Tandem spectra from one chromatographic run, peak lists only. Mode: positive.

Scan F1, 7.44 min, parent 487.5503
145.0617 <88> 162.9385 <75> 164.0927 <98> 169.1087 <86> 171.0342 <73> 180.0982 <84> 191.0732 <79> 203.0356 <98> 221.0755 <71> 259.1187 <100> 338.1814 <89> 414.2295 <82> 418.8821 <80> 429.2632 <75> 431.2113 <93> 447.2583 <80> 453.7880 <75> 484.3307 <84>

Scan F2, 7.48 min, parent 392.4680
127.0729 <11> 138.0540 <10> 150.0844 <10> 164.1088 <10> 165.0701 <10> 178.1205 <16> 192.1323 <17> 221.1734 <100> 222.1005 <10> 222.1802 <16> 236.1610 <31> 250.1779 <23> 276.1865 <14> 304.3070 <11> 345.1063 <10> 350.2690 <11> 374.3019 <31> 384.1107 <10>

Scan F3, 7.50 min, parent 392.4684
164.1040 <39> 178.1178 <18> 220.0405 <15> 220.1657 <21> 221.1740 <100> 222.1778 <29> 236.1601 <31> 250.1776 <66> 256.9028 <15> 262.1767 <29> 276.1974 <21> 289.9902 <16> 290.2088 <22> 291.2148 <15> 325.1151 <15> 362.3046 <15> 367.1575 <15> 374.3031 <49>

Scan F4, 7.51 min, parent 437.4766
143.1050 <62> 164.0667 <48> 187.1077 <54> 215.1766 <54> 216.0210 <51> 229.0721 <45> 233.0466 <50> 239.1370 <46> 249.0382 <51> 283.0584 <54> 303.1137 <56> 315.1785 <56> 337.2296 <55> 357.2282 <56> 379.2469 <48> 399.2159 <50> 408.4088 <46> 435.2744 <100>

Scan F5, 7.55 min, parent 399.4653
109.0953 <65> 135.0592 <65> 155.0469 <79> 197.1275 <76> 229.1178 <87> 234.0882 <100> 236.1590 <67> 239.0022 <67> 251.0778 <84> 262.9146 <84> 268.2659 <67> 283.2633 <73> 286.9963 <73> 314.1608 <100> 336.3247 <78> 340.0352 <67> 397.2949 <68> 397.3306 <68>

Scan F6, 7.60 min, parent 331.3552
85.9221 <55> 97.0631 <50> 119.0562 <57> 171.1195 <54> 187.1076 <56> 203.1823 <63> 219.1763 <48> 219.2095 <100> 229.0569 <48> 237.1562 <50> 239.1738 <84> 254.1417 <48> 266.0015 <48> 267.2036 <48> 283.1989 <62> 311.2626 <82> 315.2224 <48> 329.2000 <52>

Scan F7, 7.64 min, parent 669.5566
420.2340 <20> 467.2038 <21> 512.2210 <19> 517.2208 <28> 545.2175 <22> 558.2626 <19> 559.2673 <29> 560.2827 <20> 575.2798 <28> 585.2452 <21> 589.2365 <19> 591.2546 <20> 635.2886 <72> 636.2938 <31> 637.3009 <40> 651.2802 <100> 652.2858 <27> 667.3138 <23>

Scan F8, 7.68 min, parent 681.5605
189.0840 <40> 225.1025 <38> 273.1112 <38> 309.1585 <45> 377.2006 <42> 425.1458 <44> 519.2084 <38> 538.2604 <42> 565.2739 <42> 576.2327 <40> 589.2338 <62> 599.2756 <58> 635.2503 <65> 639.2739 <42> 651.2740 <54> 667.2680 <100> 672.9615 <41> 678.4342 <53>

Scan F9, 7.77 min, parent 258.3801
102.0901 <12> 132.9792 <10> 159.0468 <9> 179.9888 <8> 188.0213 <8> 198.0087 <9> 198.9675 <8> 200.1960 <10> 207.1678 <8> 219.0917 <9> 224.1513 <7> 256.2625 <100>

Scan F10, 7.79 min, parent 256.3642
57.9930 <66> 102.0890 <100> 109.0997 <73> 114.0919 <59> 116.1029 <67> 135.0525 <64> 141.1650 <64> 142.9462 <79> 143.9997 <66> 158.1473 <56> 158.9441 <58> 163.0291 <58> 178.9892 <67> 187.9996 <58> 188.9831 <66> 193.9862 <69> 213.9270 <67> 241.9681 <67>

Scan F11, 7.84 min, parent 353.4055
100.0863 <66> 140.9168 <84> 153.0195 <100> 161.0912 <60> 168.9784 <96> 179.1069 <63> 186.0456 <75> 201.8720 <70> 211.1854 <59> 224.0621 <62> 253.2388 <71> 263.2350 <95> 267.1690 <66> 270.8145 <70> 288.9181 <79> 308.2499 <60> 316.2421 <67> 333.2325 <70>

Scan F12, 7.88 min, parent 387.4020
123.0411 <14> 178.0945 <14> 217.1169 <18> 218.1216 <13> 229.1210 <10> 231.1345 <10> 257.1556 <10> 258.1583 <64> 259.1633 <15> 273.1410 <15> 276.1320 <11> 285.2318 <10> 299.1599 <100> 300.1649 <26> 349.1146 <13> 369.2409 <12> 370.2498 <17> 385.2354 <13>

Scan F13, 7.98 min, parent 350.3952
131.0007 <26> 188.0215 <23> 197.0274 <22> 212.1989 <24> 214.9150 <21> 223.0447 <30> 231.1499 <32> 239.2364 <43> 249.1034 <23> 249.1457 <100> 250.1397 <25> 313.2109 <50> 313.2710 <60> 316.2884 <24> 326.1923 <27> 331.2876 <25> 340.1975 <25> 348.2761 <24>

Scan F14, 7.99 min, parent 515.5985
109.0975 <9> 213.1246 <10> 223.0482 <15> 231.1446 <9> 261.0734 <12> 295.1944 <23> 296.1971 <11> 313.2092 <11> 341.2370 <9> 350.2578 <100> 350.7620 <51> 351.2611 <10> 353.2664 <9> 359.7617 <10> 370.7674 <15> 387.2433 <17> 415.2381 <12> 513.3544 <9>

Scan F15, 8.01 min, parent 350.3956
59.9643 <41> 112.0294 <40> 157.1043 <39> 172.0897 <36> 224.0558 <36> 224.1452 <36> 231.1373 <41> 239.2324 <90> 240.2433 <40> 249.0954 <36> 249.1443 <55> 295.1922 <100> 296.1957 <49> 307.1604 <44> 313.2720 <74> 315.2340 <38> 331.2098 <53> 335.2928 <39>

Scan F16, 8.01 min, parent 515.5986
112.0315 <14> 130.9995 <26> 191.0675 <9> 223.0484 <23> 295.1989 <11> 299.1434 <12> 299.1675 <10> 313.1980 <15> 317.2120 <9> 350.2589 <100> 350.7645 <43> 351.2637 <10> 366.1868 <10> 371.2687 <10> 377.1968 <11> 387.2375 <19> 444.2792 <9> 474.2324 <12>

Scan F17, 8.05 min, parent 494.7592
167.0812 <70> 213.0318 <67> 220.9369 <66> 226.9500 <100> 247.1089 <66> 269.1180 <73> 271.0932 <62> 285.0822 <90> 311.2692 <64> 319.1082 <71> 389.0065 <70> 409.1471 <63> 410.2386 <70> 414.2221 <64> 415.2555 <70> 417.3099 <74> 425.1214 <79> 487.2921 <63>

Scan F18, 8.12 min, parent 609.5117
221.1226 <42> 393.1726 <39> 452.2035 <39> 476.2192 <51> 478.2250 <46> 480.9989 <41> 485.2336 <70> 487.7080 <47> 503.2486 <44> 515.2441 <44> 521.2472 <47> 531.2428 <100> 533.2496 <56> 550.2551 <56> 559.2450 <81> 563.2707 <71> 607.3464 <50> 607.8807 <40>

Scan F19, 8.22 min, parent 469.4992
103.0580 <42> 213.0512 <37> 295.1640 <41> 319.2242 <41> 322.9145 <40> 328.8415 <37> 404.7779 <48> 411.2047 <47> 415.7567 <43> 423.1781 <38> 438.9845 <57> 449.3301 <39> 455.3100 <40> 465.2612 <38> 466.5346 <100> 467.2205 <38> 467.2958 <60> 467.5330 <92>

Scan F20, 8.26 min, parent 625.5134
251.1340 <49> 288.9223 <63> 329.3936 <50> 333.1965 <50> 346.2640 <51> 424.8897 <69> 451.2120 <69> 463.2457 <52> 466.2319 <70> 493.2577 <61> 503.2388 <56> 521.2502 <64> 538.2537 <55> 545.6617 <50> 548.2393 <72> 565.2421 <68> 566.2310 <100> 567.2484 <50>

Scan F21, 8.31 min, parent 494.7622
105.0675 <86> 209.9776 <81> 229.1203 <66> 241.0672 <66> 252.8935 <81> 263.1211 <64> 313.2085 <70> 314.2024 <76> 339.1983 <97> 354.2482 <78> 362.9214 <81> 372.1463 <100> 427.3139 <86> 437.2431 <78> 449.3255 <93> 461.2819 <68> 463.2928 <88> 486.2140 <80>

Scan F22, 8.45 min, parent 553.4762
226.9607 <27> 245.1034 <28> 251.0929 <27> 268.0305 <27> 298.2278 <27> 355.2638 <28> 399.3311 <28> 419.1826 <38> 420.1865 <28> 429.2122 <30> 432.2352 <28> 465.2349 <33> 475.0071 <27> 509.4145 <28> 551.2676 <38> 551.3243 <100> 551.3596 <35> 551.5714 <28>

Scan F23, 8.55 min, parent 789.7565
193.0461 <24> 221.0739 <22> 289.2099 <22> 291.0808 <29> 392.3456 <22> 507.2989 <58> 515.3441 <19> 519.2920 <100> 520.2922 <38> 521.2910 <22> 575.3611 <30> 613.3323 <19> 631.3447 <39> 633.2148 <20> 685.3898 <34> 710.7899 <19> 755.4321 <31> 787.4276 <20>

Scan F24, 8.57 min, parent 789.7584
141.0568 <20> 147.1194 <19> 193.0448 <30> 226.9494 <19> 245.0900 <21> 291.0838 <28> 391.2441 <55> 403.1360 <20> 507.2791 <22> 519.2960 <100> 520.3000 <35> 573.3290 <20> 631.3444 <55> 744.4212 <24> 755.4216 <20> 771.4501 <36> 772.4366 <27> 787.4509 <30>

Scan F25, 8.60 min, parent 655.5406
299.1243 <7> 339.2862 <100> 340.2948 <8> 424.2238 <17> 425.2197 <7> 454.2086 <8> 490.2042 <8> 503.2022 <8> 505.2186 <8> 523.2681 <7> 551.2623 <15> 552.2683 <13> 568.2714 <9> 569.2640 <8> 577.2554 <7> 621.2650 <10> 637.2684 <25> 653.2986 <21>

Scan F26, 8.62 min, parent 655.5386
263.1426 <7> 339.2852 <100> 340.2918 <48> 341.2891 <10> 409.2030 <11> 418.2090 <7> 423.2108 <13> 424.2219 <10> 494.1884 <13> 505.2296 <9> 551.2652 <8> 552.2652 <14> 553.2744 <8> 568.2767 <8> 577.2405 <8> 637.2702 <8> 638.2666 <7> 653.2930 <12>

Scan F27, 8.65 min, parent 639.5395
424.2283 <28> 450.2460 <38> 451.2087 <27> 477.2232 <35> 488.1823 <46> 488.2220 <31> 505.2366 <32> 506.1916 <26> 506.2433 <28> 533.2206 <28> 533.2549 <34> 551.2584 <53> 561.2490 <100> 562.2574 <50> 563.2559 <37> 590.2501 <27> 593.2588 <56> 637.3910 <41>

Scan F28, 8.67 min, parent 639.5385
129.0766 <26> 423.2173 <22> 475.2113 <29> 487.2166 <28> 488.1918 <31> 488.2417 <23> 505.2260 <47> 552.2617 <25> 561.2490 <100> 562.2454 <39> 562.3331 <27> 563.3386 <24> 571.2440 <30> 589.2445 <34> 593.2855 <27> 621.2670 <85> 623.2728 <24> 636.4850 <24>

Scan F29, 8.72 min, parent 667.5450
436.2286 <19> 462.2525 <16> 479.2069 <18> 480.2185 <20> 517.2255 <50> 518.2293 <24> 561.2285 <17> 563.2686 <45> 564.2665 <21> 565.2431 <24> 580.2696 <55> 581.2709 <24> 589.2435 <45> 590.2462 <22> 591.2511 <17> 621.2682 <28> 649.2661 <100> 650.2663 <57>

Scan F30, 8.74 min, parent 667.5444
421.1958 <10> 465.1878 <12> 479.2030 <15> 489.1986 <11> 515.2035 <16> 517.2188 <28> 518.2256 <21> 563.2615 <36> 564.2654 <24> 565.2560 <14> 580.2654 <51> 589.2402 <21> 590.2480 <22> 607.2445 <12> 621.2703 <34> 649.2608 <100> 650.2659 <40> 651.2739 <11>

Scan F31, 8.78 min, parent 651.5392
428.3335 <16> 446.3513 <12> 475.2185 <11> 487.2134 <23> 513.1934 <14> 517.2222 <22> 517.3258 <11> 519.2156 <14> 531.9331 <11> 532.2192 <15> 546.2430 <14> 563.2574 <14> 573.2480 <100> 574.2529 <50> 575.2589 <16> 601.2450 <27> 605.2961 <26> 633.2761 <32>

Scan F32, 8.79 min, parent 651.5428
362.9291 <14> 473.1964 <17> 486.2010 <16> 487.2135 <26> 499.2101 <15> 503.2091 <18> 517.2198 <37> 518.2199 <22> 528.2195 <15> 563.2612 <13> 564.2725 <15> 573.2527 <100> 574.2540 <46> 575.2598 <25> 601.2424 <47> 602.2512 <20> 633.2695 <50> 634.2789 <35>

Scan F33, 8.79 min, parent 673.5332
226.9443 <43> 259.1013 <30> 269.8837 <29> 447.0624 <30> 455.3639 <30> 517.2311 <35> 523.1812 <30> 535.1832 <35> 536.8984 <30> 540.1748 <39> 571.2684 <38> 614.2409 <48> 614.2812 <40> 615.2632 <33> 623.2295 <31> 641.2314 <100> 669.4169 <31> 669.9576 <30>

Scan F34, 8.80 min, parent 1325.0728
199.0984 <4> 378.0961 <4> 545.3027 <4> 569.3154 <4> 603.0505 <4> 641.2504 <5> 644.3666 <4> 657.3115 <4> 673.2652 <100> 674.2684 <46> 675.2667 <12> 676.2807 <8> 687.2290 <4> 823.2225 <4> 947.2084 <4> 1254.2831 <4> 1279.6893 <4> 1323.5353 <12>

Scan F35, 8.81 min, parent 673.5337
135.0838 <34> 226.9505 <29> 255.0584 <29> 317.3234 <29> 370.2548 <42> 554.1968 <39> 587.2161 <32> 598.2479 <30> 613.2442 <100> 614.2397 <48> 631.7323 <36> 641.2540 <31> 642.2379 <40> 651.2845 <38> 655.2519 <38> 656.2573 <44> 670.2872 <33> 671.4168 <37>

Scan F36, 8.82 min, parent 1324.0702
407.1173 <5> 424.8847 <4> 535.2051 <5> 639.2737 <4> 651.2634 <5> 652.2845 <4> 668.2885 <5> 673.2620 <100> 674.2675 <54> 675.1890 <4> 675.2676 <14> 677.2908 <4> 679.5392 <4> 696.2358 <4> 797.5327 <4> 886.9544 <4> 996.4126 <4> 1264.6544 <4>

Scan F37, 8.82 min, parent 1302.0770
306.7645 <4> 573.2506 <9> 574.2743 <7> 591.2495 <4> 619.2599 <4> 633.1230 <4> 633.2682 <38> 634.2668 <14> 635.2731 <10> 651.2794 <100> 652.2825 <52> 653.2845 <16> 673.2591 <8> 689.8539 <3> 692.5535 <5> 697.2850 <4> 903.1470 <4> 1154.6827 <4>

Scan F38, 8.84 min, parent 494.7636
144.0750 <67> 157.0595 <86> 158.9580 <70> 169.0818 <70> 181.1240 <69> 201.0064 <64> 209.1905 <98> 226.0755 <75> 226.9481 <73> 227.9464 <67> 242.2812 <72> 334.1259 <95> 348.3914 <73> 354.1235 <88> 363.1334 <100> 385.2369 <77> 399.6760 <75> 456.3787 <72>

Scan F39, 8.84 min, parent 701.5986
226.9553 <56> 274.0707 <30> 359.0949 <33> 369.2627 <37> 369.3023 <33> 430.9177 <100> 455.2439 <36> 505.2247 <57> 513.2450 <40> 567.2522 <46> 597.3093 <66> 614.3146 <38> 615.5106 <33> 641.2919 <44> 657.3084 <33> 684.3092 <36> 686.3103 <31> 699.4836 <32>

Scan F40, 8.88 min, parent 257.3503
70.0931 <51> 98.9958 <55> 103.0755 <100> 109.1094 <49> 111.0881 <58> 117.0895 <47> 125.0929 <58> 125.1330 <67> 143.1058 <60> 145.1220 <57> 153.1275 <55> 163.1475 <81> 173.1548 <53> 175.9477 <56> 177.1613 <47> 207.1667 <49> 238.2451 <57> 239.9805 <59>

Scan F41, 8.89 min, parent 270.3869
59.9317 <100> 123.1156 <71> 153.1270 <71> 212.1976 <76> 231.8479 <86> 237.1499 <78> 261.1072 <82> 268.1866 <82>

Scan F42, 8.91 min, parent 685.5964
153.0728 <34> 203.1083 <34> 288.9199 <49> 443.1499 <34> 446.3455 <49> 474.3796 <55> 507.2110 <35> 547.2296 <53> 548.1038 <47> 565.2397 <35> 605.1684 <39> 607.2972 <97> 608.2860 <62> 636.2842 <53> 667.3094 <40> 676.1992 <36> 683.4316 <60> 685.5878 <100>

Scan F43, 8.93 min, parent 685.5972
250.1819 <16> 369.2545 <20> 428.3312 <17> 446.3448 <22> 474.3730 <16> 494.7090 <16> 518.3175 <16> 533.2570 <33> 577.2800 <19> 583.2874 <17> 607.2850 <100> 608.2929 <28> 635.2883 <18> 667.3081 <53> 668.3154 <19> 683.2973 <42> 683.4227 <31> 683.4569 <23>

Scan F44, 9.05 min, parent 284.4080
109.1011 <72> 119.0820 <100> 125.0951 <83> 128.1064 <72> 139.1147 <97> 149.1298 <78> 159.1564 <72> 168.1672 <74> 185.1201 <86> 198.0245 <79> 200.1977 <74> 205.1267 <65> 209.0756 <71> 213.1232 <81> 228.2381 <86> 247.0163 <88> 260.1368 <67> 265.2973 <83>

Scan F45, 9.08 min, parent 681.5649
226.9552 <51> 236.1468 <68> 446.3481 <77> 462.2343 <78> 471.8454 <53> 474.3707 <55> 489.2256 <50> 517.2217 <74> 535.2670 <55> 563.2648 <78> 589.2429 <48> 590.2463 <58> 608.2509 <55> 663.2778 <100> 664.2864 <95> 665.3005 <67> 678.5312 <49> 679.3150 <65>

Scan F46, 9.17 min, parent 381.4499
45.9807 <37> 107.9633 <34> 109.0986 <100> 110.0990 <34> 127.1376 <50> 147.9367 <38> 198.9946 <32> 214.9136 <33> 234.0132 <44> 293.1871 <32> 303.1582 <37> 311.1231 <36> 317.8524 <37> 324.2309 <35> 333.2322 <39> 345.1903 <32> 373.7058 <41> 379.1958 <57>

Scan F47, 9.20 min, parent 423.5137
184.8821 <80> 216.9283 <82> 220.9354 <70> 288.9214 <62> 295.1941 <82> 329.1728 <84> 355.2147 <88> 362.2397 <96> 383.1977 <72> 401.2815 <100> 408.3559 <72> 421.2391 <74>

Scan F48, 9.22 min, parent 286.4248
90.9763 <11> 141.0886 <9> 153.1246 <12> 197.1296 <12> 216.1786 <9> 220.9382 <10> 265.1355 <12> 277.0275 <10> 282.2919 <10> 284.0297 <9> 284.2953 <100>

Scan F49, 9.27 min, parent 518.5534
158.9605 <71> 163.1449 <92> 169.0534 <98> 184.1224 <78> 221.1097 <80> 226.9491 <84> 243.9422 <94> 266.1210 <73> 276.0844 <63> 293.2004 <88> 378.1577 <82> 411.3162 <86> 451.1187 <76> 477.2160 <94> 478.3431 <76> 491.7834 <100> 501.2944 <94> 515.3628 <82>

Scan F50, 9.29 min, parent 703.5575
158.9659 <41> 226.9515 <22> 294.9434 <18> 430.9156 <50> 557.2443 <26> 593.2778 <35> 601.2419 <26> 612.2339 <38> 613.2336 <19> 615.2562 <20> 616.2629 <100> 617.2702 <30> 628.2393 <21> 643.2465 <22> 657.2329 <18> 671.2513 <27> 675.2606 <23> 701.3900 <22>

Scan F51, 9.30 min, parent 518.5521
91.0538 <51> 148.0330 <100> 156.0881 <48> 220.9287 <49> 239.0927 <46> 247.1689 <54> 276.0801 <50> 307.2383 <49> 314.8430 <50> 319.1405 <54> 335.4068 <51> 344.1326 <51> 382.2658 <50> 388.9200 <46> 434.7603 <57> 479.3123 <57> 494.7034 <61> 516.4107 <62>

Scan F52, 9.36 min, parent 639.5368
421.2388 <63> 422.2407 <42> 451.2117 <36> 452.2151 <30> 465.2329 <28> 466.2292 <58> 503.2442 <38> 504.2411 <30> 507.2751 <43> 535.2693 <61> 536.2681 <29> 552.2700 <100> 553.2775 <32> 561.2532 <47> 562.2482 <31> 579.2595 <36> 606.3979 <30> 621.2685 <50>

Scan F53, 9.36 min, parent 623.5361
422.2437 <28> 476.2151 <17> 499.2118 <20> 500.2204 <18> 503.2436 <26> 504.2370 <26> 505.2317 <19> 518.2280 <18> 535.2653 <58> 536.2617 <20> 545.2526 <100> 546.2612 <47> 547.2551 <18> 564.2759 <35> 573.2481 <50> 574.2525 <28> 605.2736 <44> 606.2787 <19>

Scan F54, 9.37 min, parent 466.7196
129.0904 <65> 184.8875 <78> 187.0748 <100> 201.0265 <82> 215.0537 <63> 242.2814 <75> 309.8049 <70> 334.3739 <68> 337.0939 <62> 385.2571 <78> 397.2180 <63> 397.9917 <70> 408.1709 <72> 432.2678 <68> 447.1426 <75> 453.3155 <60> 464.3335 <85> 464.4063 <77>

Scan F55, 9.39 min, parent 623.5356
407.2267 <20> 422.2393 <16> 476.2144 <18> 485.2371 <19> 503.2384 <24> 507.2276 <17> 535.2712 <26> 536.2763 <17> 545.2535 <100> 546.2534 <39> 547.2637 <17> 563.2616 <23> 564.2723 <37> 565.2796 <16> 573.2511 <31> 574.2515 <21> 591.2607 <23> 605.2769 <28>

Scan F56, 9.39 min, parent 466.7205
129.9873 <44> 147.1247 <42> 200.7812 <49> 207.1324 <37> 242.2839 <100> 262.9200 <45> 265.0966 <39> 332.9455 <41> 338.3812 <42> 362.1867 <51> 424.1356 <41> 463.7677 <51> 464.3433 <34>

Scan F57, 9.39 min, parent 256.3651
95.0892 <72> 113.0606 <81> 131.0056 <67> 133.1002 <84> 189.1627 <68> 191.1961 <82> 208.0815 <93> 213.9550 <100> 217.8848 <75> 238.2452 <65>

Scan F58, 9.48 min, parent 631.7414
78.9939 <27> 157.0897 <30> 158.9604 <60> 159.1189 <26> 173.1007 <30> 226.9489 <100> 294.9480 <29> 295.1394 <26> 319.2248 <40> 362.9273 <39> 363.9286 <32> 369.2724 <29> 430.9163 <75> 431.1391 <32> 431.9102 <41> 541.2633 <29> 577.2389 <32> 598.3884 <26>

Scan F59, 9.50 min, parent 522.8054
141.1643 <53> 156.0376 <49> 169.0415 <51> 177.1640 <56> 211.0919 <91> 224.1235 <49> 231.1970 <58> 252.8806 <53> 270.3115 <100> 271.3157 <49> 301.2213 <61> 369.2636 <60> 381.2837 <61> 393.2563 <55> 452.3163 <63> 519.0797 <53> 520.4679 <56> 521.2853 <53>

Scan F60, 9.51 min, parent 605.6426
105.0715 <23> 123.1156 <20> 169.1546 <19> 226.9570 <27> 239.0906 <21> 293.1355 <100> 294.1396 <30> 313.2686 <32> 314.2743 <38> 321.2426 <21> 349.1658 <80> 350.1698 <28> 404.9094 <21> 484.5388 <25> 559.3042 <27> 591.4950 <28> 603.3560 <39> 603.4008 <35>

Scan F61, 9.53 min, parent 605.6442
205.1184 <6> 251.2315 <6> 278.2412 <7> 293.1355 <100> 294.1400 <16> 297.1633 <6> 313.2698 <20> 349.1637 <11> 353.2673 <6> 379.9173 <6> 402.3707 <6> 402.9337 <6> 430.9069 <6> 458.2479 <6> 540.8516 <6> 591.4921 <9> 594.9376 <7> 603.4119 <9>

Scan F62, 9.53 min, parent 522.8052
158.0614 <62> 169.0433 <58> 184.8874 <57> 193.0773 <68> 230.9248 <52> 261.9150 <68> 270.3163 <100> 295.2558 <68> 299.1424 <61> 308.2205 <62> 324.3566 <81> 345.7676 <57> 352.2620 <65> 407.2872 <58> 413.8229 <74> 414.0132 <67> 438.3086 <72> 446.6927 <64>

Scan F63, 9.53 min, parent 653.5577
379.9250 <17> 385.2323 <15> 398.3453 <15> 407.2223 <17> 421.2403 <25> 422.2437 <18> 446.2470 <18> 503.2462 <32> 504.2394 <21> 522.2954 <20> 549.2886 <37> 581.2730 <24> 609.3078 <100> 610.3080 <43> 635.2812 <15> 636.2923 <25> 650.4974 <17> 651.2882 <31>

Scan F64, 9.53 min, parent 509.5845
132.9993 <25> 197.1185 <26> 214.1589 <30> 226.9481 <20> 256.3033 <31> 288.9201 <20> 306.8929 <27> 307.1838 <22> 336.2762 <22> 368.0919 <30> 372.8987 <20> 439.3215 <23> 445.0750 <22> 453.7861 <22> 488.4495 <23> 507.3112 <24> 507.8058 <23> 509.5863 <100>

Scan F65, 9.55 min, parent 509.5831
113.1008 <28> 188.0967 <37> 235.1317 <28> 239.0720 <28> 240.9062 <29> 256.3031 <34> 286.1261 <31> 287.1536 <30> 306.9116 <38> 387.1301 <35> 440.9701 <32> 450.8191 <35> 453.7925 <35> 456.3794 <34> 457.6939 <35> 471.2933 <28> 507.3246 <50> 509.5827 <100>

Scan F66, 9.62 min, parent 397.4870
135.1120 <75> 160.9894 <67> 176.9919 <80> 181.0521 <61> 205.1982 <69> 219.1380 <64> 230.0820 <78> 238.1655 <69> 240.8354 <63> 241.1566 <77> 259.0439 <64> 279.2246 <70> 283.9963 <61> 296.1797 <67> 307.1594 <100> 331.1785 <88> 357.1489 <73> 362.1817 <78>

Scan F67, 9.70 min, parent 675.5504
421.2377 <8> 443.2220 <8> 471.2059 <7> 483.1768 <7> 498.1976 <9> 500.2243 <7> 503.2484 <10> 521.2524 <7> 535.2590 <7> 549.2851 <100> 550.2850 <49> 551.2838 <9> 571.2621 <24> 572.2650 <13> 574.2652 <10> 599.2637 <14> 616.2615 <18> 617.2708 <10>

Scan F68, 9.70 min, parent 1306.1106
635.2847 <3> 653.2979 <100> 654.2994 <45> 655.3005 <11> 656.3005 <3>

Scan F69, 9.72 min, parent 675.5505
443.2233 <5> 449.2581 <5> 474.2042 <4> 521.2883 <8> 543.2739 <8> 544.2587 <7> 549.2855 <100> 550.2874 <28> 552.2991 <5> 571.2692 <25> 572.2706 <5> 573.2800 <4> 584.2365 <7> 588.2668 <11> 599.2653 <8> 616.2656 <12> 617.2677 <7> 631.2793 <5>

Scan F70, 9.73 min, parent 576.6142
188.0993 <63> 238.9057 <73> 298.1653 <57> 301.1794 <63> 380.1183 <63> 380.2812 <73> 422.3542 <60> 435.2677 <57> 464.2257 <57> 505.1690 <59> 508.3853 <64> 514.7086 <61> 549.2825 <100> 566.3798 <76> 573.3848 <60> 573.4838 <60> 574.3996 <100> 574.8867 <66>

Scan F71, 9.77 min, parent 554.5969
216.9202 <74> 224.0667 <81> 226.9503 <76> 240.1253 <94> 325.1343 <93> 353.0425 <78> 386.2455 <81> 400.8986 <72> 462.7779 <78> 507.8114 <72> 543.6774 <100> 544.3783 <78> 551.1732 <72> 551.3226 <74> 551.3593 <93> 551.6293 <72> 551.8375 <72> 552.8749 <78>

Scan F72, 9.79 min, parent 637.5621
422.2461 <9> 459.2200 <9> 473.2339 <8> 499.2131 <7> 503.2448 <14> 504.2471 <7> 515.2440 <7> 531.2444 <6> 549.2878 <14> 550.2892 <9> 559.2734 <100> 560.2754 <44> 561.2800 <9> 578.2895 <8> 587.2675 <27> 588.2714 <10> 619.2935 <43> 620.2964 <17>

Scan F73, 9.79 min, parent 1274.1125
619.2903 <9> 620.2971 <5> 637.3049 <100> 638.3080 <50> 639.3104 <12>

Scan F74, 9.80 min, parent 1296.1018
637.3010 <4> 659.2864 <100> 660.2886 <45> 661.2916 <11>

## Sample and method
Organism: Cyanobacteria
Acquired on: maXis
Preparation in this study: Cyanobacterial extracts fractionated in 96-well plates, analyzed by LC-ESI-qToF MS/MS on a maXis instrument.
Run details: method: LC-ESI-qToF MS/MS, maXis
Study: Cyanobacteria
